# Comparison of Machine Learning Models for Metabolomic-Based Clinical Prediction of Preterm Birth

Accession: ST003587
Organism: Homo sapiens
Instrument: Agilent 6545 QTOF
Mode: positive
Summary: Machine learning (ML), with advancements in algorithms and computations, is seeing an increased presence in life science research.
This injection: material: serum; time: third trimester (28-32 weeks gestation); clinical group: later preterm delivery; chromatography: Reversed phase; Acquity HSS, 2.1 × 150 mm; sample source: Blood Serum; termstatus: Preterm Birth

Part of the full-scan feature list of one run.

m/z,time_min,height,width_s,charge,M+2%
519.312,6.90,1.3e3,8,-,-
412.289,6.90,5.7e2,8,-,-
143.551,6.90,5.2e2,5,-,-
349.159,6.90,4.4e2,5,-,-
301.198,6.91,1.6e3,5,-,-
271.151,6.91,1.1e3,5,-,-
278.173,6.91,6.9e2,5,-,-
275.125,6.91,6.0e2,4,-,-
368.263,6.91,5.8e2,7,-,-
259.085,6.91,2.5e3,4,1,-
282.101,6.91,8.1e2,5,-,-
259.053,6.91,6.7e2,4,-,-
309.061,6.91,5.6e2,7,-,-
142.056,6.92,3.2e3,6,-,-
195.138,6.92,3.1e3,6,1,-
287.080,6.92,2.0e3,5,-,-
95.049,6.92,6.7e2,4,-,-
109.101,6.92,5.1e2,5,-,-
132.549,6.92,2.1e3,6,-,-
427.220,6.92,1.6e3,3,1,-
689.278,6.92,1.4e3,3,1,-
332.068,6.92,1.2e3,3,-,-
310.086,6.92,1.0e3,4,-,-
683.261,6.92,8.1e2,3,-,-
91.054,6.92,8.1e2,4,-,-
556.170,6.92,7.4e2,3,-,-
97.101,6.92,7.2e2,4,-,-
481.149,6.92,5.4e2,3,-,-
263.065,6.92,4.9e2,3,-,-
257.047,6.93,3.3e3,4,1,-
171.102,6.93,3.1e3,4,1,-
673.313,6.93,2.8e3,3,1,-
153.091,6.93,2.7e3,4,-,-
274.049,6.93,2.4e3,5,1,12
107.086,6.93,1.9e3,4,-,-
667.296,6.93,1.8e3,3,1,-
135.080,6.93,1.6e3,3,-,-
323.160,6.93,1.3e3,2,2,-
695.295,6.93,1.0e3,3,-,-
429.208,6.93,8.1e2,3,-,-
283.068,6.93,6.3e2,3,-,-
267.098,6.93,6.3e2,4,-,-
140.068,6.93,5.9e2,7,-,-
534.188,6.93,5.2e2,2,-,-
243.107,6.93,4.6e2,4,-,-
490.274,6.93,7.3e2,2,-,-
224.097,6.93,5.7e2,4,-,-
189.112,6.93,5.4e2,4,-,-
162.068,6.94,1.5e3,5,-,-
130.046,6.94,1.2e3,5,-,-
288.154,6.94,5.0e2,3,-,-
302.044,6.94,4.9e2,5,-,-
123.080,6.94,4.7e2,2,-,-
226.180,6.95,2.7e3,3,1,-
244.190,6.95,2.3e3,3,1,-
223.095,6.95,1.7e3,2,-,-
563.339,6.95,1.3e3,8,1,-
281.135,6.95,8.8e2,5,-,-
112.036,6.95,5.2e2,6,-,-
461.271,6.96,2.3e3,8,-,-
241.120,6.96,1.4e3,4,-,-
167.065,6.96,7.2e2,7,-,-
72.937,6.96,4.4e2,13,-,-
417.245,6.96,3.2e3,8,1,-
279.039,6.96,8.9e2,4,-,-
339.140,6.96,4.8e2,15,-,-
267.156,6.97,5.0e2,29,-,-
304.069,6.97,4.5e2,6,-,-
355.209,6.97,9.7e2,3,-,-
423.198,6.97,8.4e2,4,-,-
462.274,6.97,5.4e2,8,-,-
273.169,6.97,5.2e2,4,-,-
255.157,6.97,5.1e2,7,-,-
607.365,6.98,7.9e2,8,-,-
158.154,6.98,7.7e2,4,-,-
326.052,6.98,4.9e2,7,-,-
226.144,6.98,7.4e2,5,-,-
383.166,6.99,1.1e3,4,-,-
313.161,6.99,8.0e2,4,-,-
193.120,6.99,6.9e2,5,-,-
323.146,6.99,5.5e2,6,-,-
256.130,6.99,5.3e2,3,-,-
651.391,6.99,5.4e2,8,-,-
337.161,6.99,5.2e2,10,-,-
265.104,7.00,9.5e2,4,-,-
505.297,7.01,1.4e3,8,-,-
237.109,7.01,8.1e2,6,-,-
456.315,7.01,5.5e2,7,-,-
169.086,7.02,4.7e2,13,-,-
99.003,7.02,4.4e2,12,-,-
209.151,7.03,9.4e2,5,-,-
253.141,7.03,1.0e3,6,-,-
186.149,7.03,8.1e2,3,-,-
134.118,7.04,4.5e2,9,-,-
549.323,7.04,9.1e2,8,-,-
251.162,7.04,6.6e2,15,-,-
128.951,7.04,5.9e2,13,-,-
321.166,7.04,5.4e2,9,-,-
70.012,7.06,2.3e3,14,-,-
383.203,7.06,1.7e3,4,1,-
86.517,7.06,5.2e2,11,-,-
127.073,7.06,4.8e2,80,-,-
233.114,7.06,1.4e3,4,-,-
101.949,7.06,4.4e2,10,-,-
313.198,7.07,8.1e2,3,-,-
236.162,7.07,1.8e3,8,-,-
249.145,7.07,1.1e3,8,-,-
292.152,7.07,8.6e2,3,-,-
491.315,7.07,6.1e2,10,-,-
223.130,7.07,5.6e2,3,-,-
455.224,7.07,4.8e2,4,-,-
535.344,7.08,7.9e2,12,-,-
107.966,7.08,4.4e2,11,-,-
125.986,7.08,7.2e2,12,-,-
61.508,7.08,4.6e2,6,-,-
115.964,7.09,8.3e2,41,-,-
291.120,7.09,6.0e2,4,-,-
89.008,7.09,5.1e2,13,-,-
84.959,7.10,1.8e3,13,-,-
253.105,7.10,1.3e3,4,-,-
381.187,7.10,4.5e2,9,-,-
102.970,7.11,1.7e3,13,-,-
623.396,7.11,1.3e3,8,1,-
579.370,7.11,1.2e3,9,1,-
251.125,7.11,1.1e3,7,-,-
191.164,7.11,6.7e2,4,-,-
91.007,7.11,5.4e2,73,-,-
91.504,7.11,9.5e2,14,-,-
311.182,7.11,7.6e2,4,-,-
219.099,7.11,4.4e2,4,-,-
667.422,7.12,1.2e3,9,1,-
285.203,7.12,6.4e2,4,-,-
593.348,7.12,6.2e2,6,-,-
90.008,7.12,5.9e2,67,-,-
261.145,7.12,4.8e2,7,-,-
389.232,7.13,1.3e3,7,2,-
253.177,7.13,1.2e3,4,-,-
279.119,7.13,4.5e2,3,-,-
367.218,7.13,9.3e2,7,2,-
490.297,7.14,1.5e3,5,-,-
411.245,7.14,1.3e3,9,2,-
585.269,7.14,4.7e2,3,-,-
341.193,7.14,2.8e3,3,1,-
158.962,7.14,1.9e3,14,-,-
263.125,7.14,1.5e3,3,-,-
280.188,7.14,1.4e3,4,-,-
293.136,7.14,7.7e2,3,-,-
119.960,7.14,6.0e2,12,-,-
711.448,7.15,9.1e2,10,-,-
293.171,7.15,5.8e2,9,-,-
209.114,7.15,4.7e2,2,-,-
433.259,7.16,1.3e3,9,2,-
292.188,7.16,1.1e3,3,-,-
423.198,7.16,9.6e2,3,-,-
270.205,7.16,7.2e2,4,-,-
145.064,7.16,6.1e2,2,-,-
117.069,7.16,5.4e2,2,-,-
142.041,7.16,4.8e2,2,-,-
205.120,7.16,2.4e3,3,-,-
123.080,7.16,5.3e2,6,-,-
238.104,7.17,4.9e2,2,-,-
755.474,7.17,7.0e2,8,-,-
166.075,7.18,7.1e2,6,-,-
296.155,7.18,6.8e2,5,-,-
381.119,7.18,6.0e2,8,-,-
355.125,7.18,5.9e2,8,-,-
186.091,7.18,4.9e2,5,-,-
97.101,7.18,4.8e2,3,-,-
186.070,7.18,4.5e2,3,-,-
328.097,7.18,3.1e3,5,-,-
221.153,7.18,2.7e3,3,-,-
883.468,7.18,2.2e3,3,1,-
245.069,7.18,1.3e3,5,-,-
625.262,7.18,1.1e3,3,-,-
678.303,7.18,9.8e2,4,-,-
899.433,7.18,9.5e2,3,-,-
143.106,7.18,7.7e2,4,-,-
591.302,7.18,7.1e2,3,-,-
135.080,7.18,7.0e2,3,-,-
158.154,7.18,6.3e2,6,-,-
320.181,7.18,5.8e2,4,-,-
799.500,7.18,4.9e2,8,-,-
333.100,7.18,4.8e2,5,-,-
243.090,7.18,4.8e2,5,-,-
292.212,7.19,2.8e3,4,1,-
920.415,7.19,2.6e3,3,1,-
905.450,7.19,1.5e3,3,1,-
189.112,7.19,1.3e3,4,-,-
153.091,7.19,1.2e3,4,-,-
169.594,7.19,8.5e2,6,-,-
624.256,7.19,7.8e2,3,-,-
501.236,7.19,7.4e2,4,-,-
607.278,7.19,7.3e2,2,-,-
95.049,7.19,7.1e2,4,-,-
911.466,7.19,6.6e2,3,-,-
91.054,7.19,5.7e2,5,-,-
370.129,7.19,4.9e2,5,-,-
867.503,7.19,1.3e3,4,1,-
107.085,7.19,1.1e3,4,-,-
700.285,7.19,5.3e2,3,-,-
